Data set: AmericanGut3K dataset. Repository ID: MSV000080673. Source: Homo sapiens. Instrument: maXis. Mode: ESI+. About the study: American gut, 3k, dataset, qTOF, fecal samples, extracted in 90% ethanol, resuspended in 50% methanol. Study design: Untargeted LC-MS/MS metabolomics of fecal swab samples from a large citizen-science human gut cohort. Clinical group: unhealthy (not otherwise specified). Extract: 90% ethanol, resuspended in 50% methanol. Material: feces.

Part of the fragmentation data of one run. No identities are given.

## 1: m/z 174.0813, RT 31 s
150.0183 100
150.9689 22
174.0785 90

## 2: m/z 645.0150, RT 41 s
139.0750 37
301.3561 21
366.9068 21
385.0253 46
391.9973 36
508.9856 18
525.7872 17
538.8326 25
551.8052 36
578.9381 18
645.0157 100

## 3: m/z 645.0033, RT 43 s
213.0102 73
403.7854 50
473.8661 68
501.7713 48
508.8373 58
543.2502 50
554.7671 58
564.8359 100
577.8324 63
606.8983 63
622.0225 73
638.9305 53
641.5038 63
642.8293 80

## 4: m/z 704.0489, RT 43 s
125.9940 8
140.0111 7
232.9205 8
250.9577 7
364.9198 8
386.8236 12
519.8709 8
548.6067 11
550.0611 9
580.8040 10
630.2551 13
641.9059 9
644.0063 100
645.0076 34

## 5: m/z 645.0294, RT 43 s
228.9171 52
289.1501 100
392.1160 42
398.7740 38
421.1816 67
446.3714 48
456.9744 46
465.8214 73
474.9335 46
497.2260 52
524.9848 40

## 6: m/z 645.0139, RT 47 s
129.0689 31
157.0430 24
339.2313 27
360.2564 51
386.9435 33
387.9124 23
428.2570 26
453.9908 23
459.0351 32
459.7506 41
511.9337 38
534.6924 28
537.2101 32
645.0085 100

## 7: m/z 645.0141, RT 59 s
209.1708 52
300.8726 36
324.0433 57
387.9701 44
411.2892 52
430.9276 38
454.0099 75
498.8267 38
505.9172 34
527.1208 46
557.0380 38
566.4282 52
590.7873 64
645.0071 100

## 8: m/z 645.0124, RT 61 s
243.9306 50
370.0097 62
383.7048 70
394.0386 97
449.4907 78
514.9346 60
533.7794 75
558.8357 55
560.0066 78
584.8873 100
584.9664 62
604.1494 67
613.0674 97
645.0142 100

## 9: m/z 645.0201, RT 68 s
82.9442 43
276.9784 55
288.9051 74
353.7521 45
367.7668 43
379.1201 51
387.9197 49
401.2156 66
495.7071 43
539.0997 49
574.3942 72
594.8338 47
596.0709 49
645.0184 100

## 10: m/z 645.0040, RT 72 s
143.0547 100
339.2248 79
436.8598 74
450.7873 41
459.5250 92
497.9882 67
501.1311 67
518.8500 46
548.8754 49
573.7936 54
626.6589 51

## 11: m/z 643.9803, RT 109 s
235.0085 43
315.8363 34
329.9631 47
348.1810 55
357.9706 49
434.8311 57
452.7026 55
526.1368 40
532.7747 100
571.0440 66
611.2830 60

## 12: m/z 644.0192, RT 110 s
230.9098 7
339.2994 9
339.3889 10
367.1626 8
372.0180 9
390.9490 7
454.7900 7
553.8785 7
582.9496 7
584.1998 9
597.4515 7
601.9918 10
611.0977 9
644.0118 100

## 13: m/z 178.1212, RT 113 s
84.9583 6
119.0504 12
134.9516 7
155.9785 6
178.1202 100

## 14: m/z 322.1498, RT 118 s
141.0147 18
199.1699 13
207.0154 13
209.0943 18
214.8819 13
229.9908 9
246.9207 11
256.8724 15
281.1693 11
295.0944 14
303.1413 100
304.1526 38
307.2481 12
317.9282 13

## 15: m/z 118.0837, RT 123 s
85.9502 5
99.9478 6
118.0865 100

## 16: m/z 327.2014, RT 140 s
89.0598 100
90.0622 10
107.0718 8
133.0857 83
134.0917 13
144.0541 8
177.1146 42
183.1036 7
239.1315 8
245.0097 10
267.1125 8
282.8322 8
306.8915 8
327.2046 83

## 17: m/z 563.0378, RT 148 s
156.0109 5
271.0301 4
293.0132 100
294.0169 19
295.0085 14
311.0268 7
312.0272 6

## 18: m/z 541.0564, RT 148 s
156.0114 39
271.0313 100
272.0338 8
273.0308 11

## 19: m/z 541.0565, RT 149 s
108.0491 8
156.0114 53
271.0314 100
272.0305 8
273.0279 14

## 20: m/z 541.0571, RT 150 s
92.0517 9
95.0862 12
156.0088 43
158.0155 9
214.0768 10
271.0280 100
272.0314 10
280.9196 13
308.9796 13
403.9061 10
450.9609 15
460.4958 9
499.1709 10
519.0066 11

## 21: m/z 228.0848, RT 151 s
107.0516 5
128.9491 6
140.9958 8
150.0303 7
154.0653 14
171.0022 5
181.0750 63
195.0528 5
199.0863 100
200.0921 15
204.9669 7
209.0686 16
210.0709 5
223.0417 6

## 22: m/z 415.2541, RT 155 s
89.0604 82
120.9938 6
131.0690 7
133.0859 100
134.0850 5
135.0947 6
175.1010 7
177.1104 39
178.1135 7
221.1374 20
283.1718 9
327.2016 12
371.2263 8
415.2562 96

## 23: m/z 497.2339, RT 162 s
192.8895 9
208.8875 12
319.0649 10
331.1421 12
341.2356 8
347.0827 12
356.9902 19
401.0089 9
405.8275 9
420.3130 10
437.2314 14
487.5527 10
495.2384 71
497.2383 100

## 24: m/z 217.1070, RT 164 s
85.0706 9
89.0604 7
111.0433 12
130.9828 4
133.9282 7
150.9773 5
151.9807 7
155.0692 11
173.0776 17
174.0044 5
174.0758 7
190.9936 4
217.1049 100

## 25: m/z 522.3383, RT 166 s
89.0601 42
133.0857 50
177.1117 28
221.1370 9
503.3078 100
504.3092 27
505.3149 5
520.3344 94

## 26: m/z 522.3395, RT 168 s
87.0442 4
89.0593 41
133.0853 48
177.1127 15
221.1372 8
503.3067 100
504.3123 21
505.3109 4
520.3331 76

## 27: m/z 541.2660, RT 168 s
178.9727 6
206.9959 6
262.0857 5
362.8341 6
443.9024 7
477.9727 5
481.2636 18
482.2589 5
484.1868 7
519.0727 5
523.9125 6
533.3569 6
539.1784 6
539.2687 100

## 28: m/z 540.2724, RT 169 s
89.0591 16
186.9176 15
193.0125 13
210.8998 13
243.1470 15
272.9489 12
372.3611 15
439.9835 20
464.1258 17
469.0665 14
481.2490 18
486.4496 13
498.0715 13
540.2766 100

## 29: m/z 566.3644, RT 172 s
89.0596 28
133.0856 35
177.1125 14
547.3322 49
548.3343 14
549.3449 4
564.3567 100
566.3677 9

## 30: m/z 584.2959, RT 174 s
139.0208 25
205.0508 24
234.8928 27
292.9091 25
323.0862 20
391.0768 20
460.1110 30
462.9776 24
516.0220 22
525.2275 27
525.2801 39
548.1254 25
578.7076 23
584.2991 100

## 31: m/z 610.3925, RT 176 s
89.0602 14
133.0853 23
134.0898 4
177.1091 7
591.3568 46
592.3588 11
608.3856 100
610.3918 8

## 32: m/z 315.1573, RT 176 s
133.0883 12
134.9814 9
136.8999 11
145.0130 13
152.0598 11
167.1016 15
233.0674 13
234.0710 12
249.1208 17
270.9791 10
293.1482 22
294.1492 18
313.2390 11
315.1567 100

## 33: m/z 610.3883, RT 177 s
89.0594 25
133.0858 19
177.1151 7
591.3584 43
592.3591 13
608.3846 100
610.3906 6

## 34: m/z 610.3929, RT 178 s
89.0601 27
133.0857 38
177.1108 13
221.1322 5
499.9666 4
510.8981 4
591.3626 49
592.3639 18
608.3830 100

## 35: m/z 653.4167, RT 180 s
89.0598 100
117.0902 20
133.0856 72
177.1160 17
265.1632 10
328.0342 9
398.2397 9
485.2932 12
503.3141 10
525.1747 12
603.3128 9
635.3870 73
636.3917 29
653.4134 70

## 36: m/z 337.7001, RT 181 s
89.0595 39
124.0510 23
133.0844 39
141.0902 22
144.0777 100
166.0899 45
168.1073 23
207.0489 41
210.1096 26
260.1362 39
285.9450 35
298.0997 28
318.7002 26
329.2074 28

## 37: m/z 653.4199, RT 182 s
83.0203 13
87.0420 11
89.0590 100
131.0691 11
133.0853 70
177.1130 38
251.0810 12
353.2056 13
371.2188 11
622.0479 10
635.3871 80
636.3491 14
651.3907 11
653.4131 67

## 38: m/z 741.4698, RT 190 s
154.0915 21
156.9491 25
177.1082 26
217.0756 25
221.1310 25
248.8915 22
270.8627 21
330.8394 23
386.9008 24
406.9930 20
431.0002 31
500.0252 20
723.4248 22
741.4716 100

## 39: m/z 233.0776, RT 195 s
186.1613 7
186.1821 11
217.1185 6
233.0770 100

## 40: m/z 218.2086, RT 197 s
88.0626 2
88.0787 2
106.0847 6
140.0734 2
157.1406 2
174.0084 3
175.1892 2
194.9431 3
200.2001 19
218.2090 100

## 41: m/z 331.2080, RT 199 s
171.1206 2
180.0235 2
200.8502 2
211.1112 2
217.0892 3
243.0536 2
270.0695 2
283.0812 2
291.1147 2
327.1884 2
329.1531 2
329.1927 17
329.6829 2
331.2087 100

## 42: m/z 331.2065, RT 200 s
113.9643 24
129.0690 34
162.9660 32
163.9295 24
187.0960 25
199.0947 39
207.0977 28
239.9986 32
240.9546 29
246.1222 43
303.1167 25
313.2061 43
329.1426 25
329.1913 100

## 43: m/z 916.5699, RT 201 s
83.0489 33
89.0569 57
157.0848 37
177.1086 30
250.9173 32
319.9282 57
327.9555 35
328.9217 37
346.8360 28
525.2361 30
543.8818 30
566.5632 33
677.9871 50
916.5741 100

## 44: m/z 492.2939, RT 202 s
89.0607 100
133.0839 51
166.0862 18
177.1123 44
193.0500 35
210.1230 16
221.1407 19
232.1320 39
276.1645 31
277.0963 19
450.8423 15
472.7998 25
481.3055 23
481.8053 19

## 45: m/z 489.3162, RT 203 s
89.0604 77
133.0850 100
177.1113 43
199.1267 33
210.1165 34
265.1631 23
428.2641 16
472.2957 35
475.2053 16
480.8189 36
481.3056 46
481.7995 22
483.2848 42
483.7762 19

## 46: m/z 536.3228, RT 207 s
89.0607 58
133.0854 84
177.1094 19
188.1050 16
193.0496 100
210.1105 20
221.1383 18
237.0816 26
243.1585 13
254.1459 16
516.8295 15
519.2473 16
525.3529 14
527.3011 18

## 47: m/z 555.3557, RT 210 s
89.0596 91
133.0856 100
177.1134 69
199.1224 19
221.1368 31
232.1331 31
243.1547 20
254.1414 35
538.3349 38
546.8408 59
547.3421 40
547.8391 25
549.8239 31
555.3580 51

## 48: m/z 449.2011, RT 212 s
119.0713 8
222.1405 8
235.0661 8
239.0981 13
255.2360 8
273.1269 8
283.1194 44
311.1477 23
333.0530 10
363.0911 11
418.1470 13
430.0093 9
447.2972 10
449.2004 100

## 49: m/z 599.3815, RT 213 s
89.0601 81
133.0832 59
144.0792 26
177.1126 86
188.1074 18
221.1375 22
254.1396 24
295.6890 20
353.2126 24
590.8757 44
591.3764 19
591.8776 45
593.3455 100
599.3831 70

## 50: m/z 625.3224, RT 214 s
193.0499 4
245.9362 5
331.9546 4
393.9682 5
475.9916 5
477.9876 5
540.0045 11
558.0146 4
622.0287 100
623.0307 28

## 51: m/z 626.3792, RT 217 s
89.0591 17
133.0839 10
177.1179 5
221.1390 7
245.9372 11
287.9538 6
393.9852 6
477.9848 6
478.9924 6
541.0074 9
559.0268 6
623.0282 100
623.8693 5
624.0362 28

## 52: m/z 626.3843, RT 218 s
133.0851 9
177.1057 8
199.1253 7
221.1417 7
245.9321 6
246.9229 6
288.9452 9
309.9515 6
477.9883 6
541.0004 12
542.0175 6
622.0338 7
623.0302 100
624.0334 36

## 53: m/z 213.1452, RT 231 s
117.0715 6
131.0851 5
152.1178 10
152.9910 6
155.1138 9
167.0154 9
177.0500 9
195.0222 6
195.1189 26
213.1463 100

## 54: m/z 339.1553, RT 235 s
80.9507 10
100.9484 8
117.0666 15
124.0510 11
128.9911 11
131.0809 12
254.8824 11
282.1036 15
284.9921 7
297.0578 10
305.0347 9
318.0479 9
337.2044 8
339.1527 100

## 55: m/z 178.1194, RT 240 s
91.0550 8
119.0530 10
152.9817 12
165.9809 8
172.9527 6
178.1215 100

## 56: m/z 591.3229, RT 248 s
80.0567 9
82.9460 10
89.0627 13
177.0984 12
272.1480 10
283.1363 9
299.1420 18
300.1414 14
348.2055 9
466.2308 100
467.2313 27
534.0199 9
589.3021 19
591.3195 72

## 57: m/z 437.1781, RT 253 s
146.0724 10
152.1122 13
204.0862 11
235.1332 35
252.1147 12
317.1322 18
351.9975 13
369.0925 14
377.1589 20
379.0467 12
390.1153 10
416.8652 10
416.9271 15
437.1809 100

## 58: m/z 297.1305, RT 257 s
95.0889 12
125.0478 10
170.0246 8
176.9362 9
186.9148 7
190.9584 9
237.1037 12
251.9156 11
252.1194 7
257.2432 9
263.0796 8
272.9675 8
295.1484 11
297.1328 100

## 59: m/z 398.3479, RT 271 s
131.0477 49
149.0159 89
161.1325 47
173.0864 87
189.0003 49
203.9910 51
220.9349 47
225.1216 51
246.1041 78
297.8766 78
336.9855 60
341.2181 100
358.1395 67
366.8976 67

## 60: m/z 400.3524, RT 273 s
152.9814 1
190.1585 1
192.9208 1
245.1241 1
260.9412 1
281.2771 2
326.8968 2
329.0323 1
331.9548 1
370.3091 1
375.9947 1
381.2047 1
398.3431 25
400.3553 100

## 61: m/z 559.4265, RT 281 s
101.0969 23
117.0904 80
159.1402 22
175.1289 64
240.9582 22
291.2159 40
302.1456 28
348.7250 27
402.0033 26
443.8499 23
481.1527 22
541.3611 26
541.4047 100
559.4235 25

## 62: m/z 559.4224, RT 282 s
117.0910 100
175.1374 40
180.9289 11
187.0229 13
206.9976 10
233.1740 51
271.1467 10
344.9421 10
494.0076 10
529.6173 10
541.4015 73
542.3986 26
557.3333 15
559.4233 42

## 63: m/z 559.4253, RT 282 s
117.0933 80
175.1336 52
189.1317 24
233.1740 68
249.1279 16
257.1108 18
309.1470 14
355.1827 14
431.2159 18
479.0875 17
525.6667 19
541.3920 100
542.3947 24
543.4072 17

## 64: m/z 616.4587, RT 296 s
117.0877 70
204.9738 65
243.9461 49
245.9350 100
246.9167 65
247.9381 68
254.9276 52
268.9281 46
290.9233 60
351.9607 77
393.9703 49
475.9931 72
540.0089 61
599.4479 54

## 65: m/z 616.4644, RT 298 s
175.1332 46
233.1734 40
243.9380 32
245.9361 41
247.9388 48
287.9430 26
290.9177 21
331.9528 29
393.9698 26
540.0087 44
599.4248 49
599.4550 40
600.4449 22
616.4673 100

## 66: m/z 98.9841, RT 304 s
87.0032 14
96.0092 28
98.9840 100

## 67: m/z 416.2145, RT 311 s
85.0284 4
119.0860 100
120.0910 15
135.0814 17
391.1457 6

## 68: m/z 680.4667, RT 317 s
115.0218 5
117.0969 6
129.0705 5
268.9682 6
357.1502 5
523.6660 5
602.0733 5
633.2374 5
646.9156 5
671.0835 5
675.2968 6
677.4967 6
678.4980 5
680.4649 100

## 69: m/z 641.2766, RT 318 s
136.0850 9
199.1481 38
467.1665 10
512.9886 9
519.2621 9
520.2638 13
521.2445 12
579.2834 20
581.2623 25
581.3251 9
616.0308 11
618.9556 10
639.2959 100
641.2805 62

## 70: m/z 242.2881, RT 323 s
81.0698 69
111.1178 77
155.0627 41
188.8906 67
229.1346 100

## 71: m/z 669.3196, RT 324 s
113.0977 11
134.1160 8
195.1019 9
253.0571 8
272.1527 9
284.1932 8
294.9177 9
356.9844 8
357.1444 100
358.1426 21
375.1381 8
607.2985 15
667.3293 12
669.3146 8

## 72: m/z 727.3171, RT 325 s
133.1031 11
134.9227 9
157.1023 12
243.1701 12
285.1773 10
405.1612 9
413.2574 9
548.2481 13
608.2637 11
650.9578 10
667.2898 27
721.3035 11
725.3297 15
727.3193 100

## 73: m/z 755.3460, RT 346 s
145.0974 12
219.0199 12
224.1855 10
313.2188 11
374.2533 13
466.7753 9
575.2869 11
693.3556 16
695.3367 8
713.3483 12
752.3910 10
753.3617 53
753.5263 10
755.3508 100

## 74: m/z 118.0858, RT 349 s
103.9530 4
118.0867 100

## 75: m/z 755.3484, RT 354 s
187.1495 12
199.1431 12
253.1980 31
254.2007 20
433.1903 13
453.2660 12
455.2311 12
513.2807 17
635.2931 12
693.3603 26
695.3175 32
753.3616 34
753.4963 12
755.3445 100

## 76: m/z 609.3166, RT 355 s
121.0686 43
229.1936 86
275.1454 41
312.8775 51
409.2552 87
410.2625 61
429.2574 39
488.0834 61
513.4850 51
529.3056 57
549.2930 100
551.2867 64
552.2946 38
607.3095 41

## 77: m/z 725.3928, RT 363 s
91.0542 11
121.0658 11
127.1467 11
173.0970 15
291.2251 11
344.2211 12
371.1582 11
381.2314 10
385.1763 100
386.1872 22
429.2600 11
552.4988 11
702.3163 10
715.7822 10

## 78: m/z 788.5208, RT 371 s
87.0480 8
89.0581 11
133.0851 36
159.1189 6
177.1105 15
191.1045 7
247.2034 19
248.2053 9
291.2313 21
724.3874 7
780.5063 25
784.3830 9
785.3837 19
788.5165 100

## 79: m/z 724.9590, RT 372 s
89.0601 30
124.0819 6
133.0856 32
177.1120 21
221.1385 7
247.2049 19
291.2333 11
713.9678 10
714.4706 13
714.9712 11
716.9486 9
722.4808 95
722.9821 54
724.9600 100

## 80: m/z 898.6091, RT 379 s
85.0996 12
87.0441 33
89.0611 23
133.0855 67
147.0791 20
177.1111 12
207.1388 13
242.2832 16
247.1999 24
291.2344 35
309.1984 15
881.5877 17
895.4576 11
898.6152 100

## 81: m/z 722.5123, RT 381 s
89.0593 7
133.0840 16
149.1335 7
173.1310 6
177.1113 13
247.2049 14
291.2318 15
605.3228 10
665.3392 6
705.4797 8
714.9755 7
719.4368 7
719.4929 13
722.5034 100

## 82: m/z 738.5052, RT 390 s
133.0663 3
133.0860 4
357.2306 2
375.2445 2
437.1995 2
500.2368 2
557.3183 2
617.3261 2
677.3433 2
678.3522 2
734.5502 3
735.4649 5
736.4426 3
738.5038 100

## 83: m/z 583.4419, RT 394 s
89.0596 80
127.1496 17
133.0854 32
177.1131 33
213.2277 20
221.1366 19
257.2453 22
259.2508 15
283.1796 18
325.2672 15
415.2561 27
521.3066 17
581.3548 34
583.4476 100

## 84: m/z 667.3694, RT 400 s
92.0056 9
185.9599 13
309.2594 9
325.2737 13
341.0063 8
408.1066 8
427.2842 12
547.3234 16
549.1178 10
607.3530 19
651.4716 10
664.4680 15
665.3826 27
667.3721 100

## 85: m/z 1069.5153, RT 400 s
589.3478 11
709.3821 12
719.9078 11
785.4012 10
829.4482 20
930.8088 10
988.4972 11
1009.4814 11
1010.4998 11
1026.9342 10
1033.0721 10
1065.5344 22
1067.5437 30
1069.5248 100

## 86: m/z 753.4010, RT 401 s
77.8700 14
113.0577 10
304.9856 12
355.2210 10
393.2730 16
513.3138 16
633.3605 13
693.3851 13
694.3831 12
717.8067 10
750.3632 13
751.4312 31
751.5296 18
753.4057 100

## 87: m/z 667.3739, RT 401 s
199.1536 7
309.1919 6
325.2694 11
417.2309 8
427.2766 8
487.2900 9
547.3194 17
548.3281 8
581.3136 6
607.3531 23
608.3369 14
664.4690 15
665.3828 27
667.3702 100

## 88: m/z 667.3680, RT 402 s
325.2868 9
326.2753 8
425.3053 8
427.2784 13
485.3234 14
487.2938 12
545.3352 10
547.3229 12
548.3499 8
607.3481 24
608.3400 10
664.4734 15
665.3822 24
667.3659 100

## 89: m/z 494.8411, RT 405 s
89.0608 93
133.0845 100
177.1134 69
188.1111 32
325.2694 26
433.2829 24
435.2728 53
436.2689 34
483.8567 60
484.3447 27
486.3319 44
486.8360 39
487.3285 32
493.3124 54

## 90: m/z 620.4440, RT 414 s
243.9377 9
245.9355 10
247.9320 12
267.9424 11
289.9436 8
351.9620 7
393.9748 16
413.9796 8
455.9852 10
475.9930 13
477.9896 17
540.0074 29
558.0139 17
620.4424 100

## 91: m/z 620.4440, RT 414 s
243.9395 14
245.9368 17
269.9370 9
289.9427 9
331.9516 19
351.9612 11
393.9717 16
413.9785 10
455.9836 13
475.9944 15
477.9878 23
540.0062 41
558.0137 11
620.4435 100
